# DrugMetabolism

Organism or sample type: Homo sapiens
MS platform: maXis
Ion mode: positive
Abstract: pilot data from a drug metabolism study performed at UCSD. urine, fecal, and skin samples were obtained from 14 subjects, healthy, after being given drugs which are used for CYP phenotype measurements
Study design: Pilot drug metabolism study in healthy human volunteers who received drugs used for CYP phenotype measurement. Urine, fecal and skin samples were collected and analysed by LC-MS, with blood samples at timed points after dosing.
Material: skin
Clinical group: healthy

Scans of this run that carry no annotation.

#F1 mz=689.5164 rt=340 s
87.075 / 2 | 103.074 / 1 | 117.089 / 3 | 133.084 / 2 | 143.109 / 1 | 147.114 / 1 | 159.136 / 4 | 175.132 / 2 | 177.109 / 2 | 178.125 / 1 | 205.154 / 1 | 207.143 / 1 | 217.180 / 2 | 227.129 / 2 | 228.144 / 1 | 233.178 / 1 | 274.182 / 1 | 317.086 / 1 | 329.256 / 1 | 406.072 / 1 | 407.288 / 1 | 486.084 / 1 | 487.325 / 1 | 497.277 / 2 | 545.378 / 1 | 658.600 / 1 | 659.468 / 3 | 660.465 / 1 | 663.414 / 1 | 686.438 / 1 | 686.524 / 1 | 686.880 / 1 | 687.500 / 13 | 687.837 / 1 | 687.913 / 1 | 689.518 / 100

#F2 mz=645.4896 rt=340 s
87.041 / 3 | 89.057 / 1 | 99.077 / 4 | 108.082 / 11 | 115.074 / 5 | 117.087 / 17 | 118.094 / 2 | 133.084 / 2 | 137.105 / 5 | 146.108 / 1 | 157.123 / 1 | 159.138 / 3 | 166.124 / 4 | 171.096 / 1 | 175.131 / 16 | 176.133 / 1 | 190.120 / 2 | 196.156 / 2 | 204.153 / 6 | 224.168 / 1 | 233.174 / 5 | 262.193 / 2 | 291.216 / 2 | 309.226 / 1 | 337.099 / 1 | 349.251 / 1 | 352.831 / 1 | 387.294 / 1 | 395.375 / 1 | 425.309 / 1 | 459.323 / 1 | 592.881 / 1 | 599.431 / 1 | 642.439 / 2 | 643.467 / 11 | 645.491 / 100

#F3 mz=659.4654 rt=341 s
81.024 / 14 | 99.076 / 25 | 115.072 / 21 | 117.087 / 52 | 133.084 / 26 | 157.102 / 39 | 159.135 / 14 | 175.131 / 37 | 185.116 / 23 | 186.124 / 100 | 214.138 / 18 | 215.145 / 48 | 221.136 / 12 | 233.178 / 19 | 244.166 / 41 | 273.179 / 20 | 291.215 / 15 | 302.204 / 21 | 305.163 / 14 | 313.199 / 13 | 331.202 / 16 | 380.245 / 16 | 387.231 / 13 | 389.255 / 49 | 447.295 / 37 | 487.324 / 12 | 503.323 / 13 | 505.332 / 45 | 506.349 / 21 | 562.375 / 13 | 563.375 / 27 | 621.409 / 18 | 656.439 / 23 | 656.481 / 16 | 657.487 / 99

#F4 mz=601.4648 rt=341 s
81.025 / 1 | 87.040 / 1 | 101.094 / 1 | 117.087 / 1 | 133.084 / 2 | 141.055 / 1 | 141.089 / 1 | 171.137 / 2 | 172.086 / 1 | 177.114 / 1 | 179.085 / 1 | 195.089 / 1 | 221.146 / 1 | 227.147 / 1 | 229.155 / 1 | 288.162 / 1 | 344.183 / 1 | 366.137 / 1 | 423.314 / 1 | 455.362 / 1 | 543.604 / 1 | 547.166 / 1 | 564.071 / 1 | 566.475 / 1 | 582.652 / 1 | 583.716 / 1 | 597.302 / 1 | 598.427 / 2 | 599.451 / 10 | 601.465 / 100

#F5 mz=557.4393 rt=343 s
89.053 / 1 | 99.038 / 1 | 101.087 / 1 | 117.091 / 1 | 127.077 / 1 | 133.083 / 2 | 157.100 / 1 | 163.145 / 1 | 171.138 / 1 | 177.104 / 1 | 189.987 / 1 | 205.150 / 1 | 217.187 / 1 | 219.098 / 1 | 241.169 / 1 | 332.228 / 1 | 338.112 / 1 | 423.361 / 1 | 427.359 / 1 | 443.707 / 1 | 554.332 / 1 | 554.358 / 1 | 554.406 / 1 | 555.424 / 18 | 557.438 / 100

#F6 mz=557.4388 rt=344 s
89.059 / 1 | 125.088 / 1 | 133.083 / 1 | 145.098 / 1 | 171.138 / 2 | 172.143 / 1 | 173.127 / 1 | 177.112 / 1 | 188.777 / 1 | 227.175 / 1 | 355.264 / 1 | 395.370 / 1 | 411.359 / 1 | 423.359 / 1 | 502.416 / 1 | 507.273 / 1 | 529.780 / 1 | 537.434 / 1 | 554.365 / 1 | 555.423 / 18 | 557.438 / 100

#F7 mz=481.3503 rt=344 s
126.097 / 1 | 151.155 / 1 | 167.010 / 1 | 175.975 / 1 | 238.126 / 1 | 310.291 / 1 | 313.275 / 1 | 321.299 / 1 | 461.377 / 1 | 463.361 / 1 | 466.367 / 1 | 478.344 / 1 | 478.384 / 1 | 478.745 / 1 | 479.406 / 1 | 481.350 / 100

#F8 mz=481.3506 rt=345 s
133.078 / 1 | 209.113 / 1 | 327.253 / 1 | 405.359 / 1 | 461.352 / 1 | 463.272 / 1 | 478.381 / 1 | 479.348 / 2 | 481.351 / 100

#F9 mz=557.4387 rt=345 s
89.056 / 1 | 124.116 / 1 | 149.130 / 1 | 170.935 / 1 | 171.142 / 3 | 175.100 / 1 | 178.966 / 1 | 195.119 / 1 | 211.139 / 1 | 214.144 / 1 | 226.039 / 1 | 237.203 / 1 | 252.195 / 1 | 260.241 / 1 | 263.254 / 1 | 276.156 / 1 | 277.217 / 1 | 299.198 / 1 | 302.274 / 1 | 315.226 / 1 | 403.269 / 1 | 423.370 / 1 | 425.367 / 1 | 426.390 / 1 | 536.403 / 1 | 543.426 / 1 | 546.909 / 1 | 549.383 / 1 | 554.354 / 1 | 554.412 / 1 | 555.422 / 17 | 555.478 / 1 | 555.869 / 1 | 557.438 / 100

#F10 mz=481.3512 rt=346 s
87.038 / 2 | 89.055 / 6 | 123.115 / 4 | 137.131 / 2 | 154.119 / 2 | 166.092 / 3 | 181.062 / 2 | 182.131 / 3 | 189.168 / 2 | 193.009 / 2 | 195.135 / 2 | 201.126 / 2 | 209.118 / 4 | 235.131 / 2 | 239.163 / 2 | 243.208 / 2 | 255.159 / 2 | 256.180 / 2 | 310.292 / 2 | 327.172 / 2 | 340.186 / 2 | 380.289 / 2 | 383.306 / 2 | 401.351 / 3 | 419.374 / 2 | 421.070 / 2 | 423.301 / 2 | 427.392 / 2 | 447.240 / 2 | 447.544 / 3 | 461.351 / 3 | 467.355 / 2 | 478.357 / 4 | 479.259 / 2 | 479.349 / 38 | 481.352 / 100

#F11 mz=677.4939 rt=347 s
87.039 / 12 | 89.053 / 7 | 99.077 / 16 | 101.094 / 7 | 108.083 / 41 | 117.087 / 49 | 133.081 / 9 | 137.105 / 39 | 157.120 / 9 | 159.134 / 13 | 166.126 / 27 | 173.112 / 6 | 175.095 / 7 | 175.130 / 100 | 176.136 / 6 | 195.145 / 7 | 204.153 / 30 | 207.147 / 8 | 218.176 / 6 | 224.173 / 7 | 233.174 / 41 | 253.188 / 6 | 262.195 / 24 | 291.216 / 25 | 291.717 / 9 | 337.109 / 19 | 365.135 / 26 | 366.142 / 9 | 367.270 / 18 | 407.298 / 7 | 425.311 / 6 | 573.383 / 6 | 574.407 / 19 | 575.396 / 8 | 674.489 / 22 | 675.457 / 17

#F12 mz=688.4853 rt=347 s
81.026 / 14 | 87.040 / 23 | 89.054 / 26 | 99.078 / 26 | 115.074 / 10 | 117.089 / 89 | 133.084 / 20 | 157.120 / 28 | 159.097 / 10 | 159.138 / 35 | 175.132 / 65 | 177.109 / 24 | 185.116 / 12 | 186.124 / 77 | 215.146 / 47 | 221.136 / 14 | 233.173 / 25 | 244.165 / 26 | 273.187 / 29 | 291.216 / 11 | 302.207 / 12 | 313.199 / 10 | 389.251 / 29 | 429.286 / 11 | 447.295 / 23 | 449.292 / 11 | 505.332 / 11 | 563.374 / 23 | 619.370 / 10 | 621.412 / 16 | 680.459 / 12 | 685.481 / 25 | 685.955 / 10 | 686.452 / 100 | 686.537 / 12 | 686.951 / 43
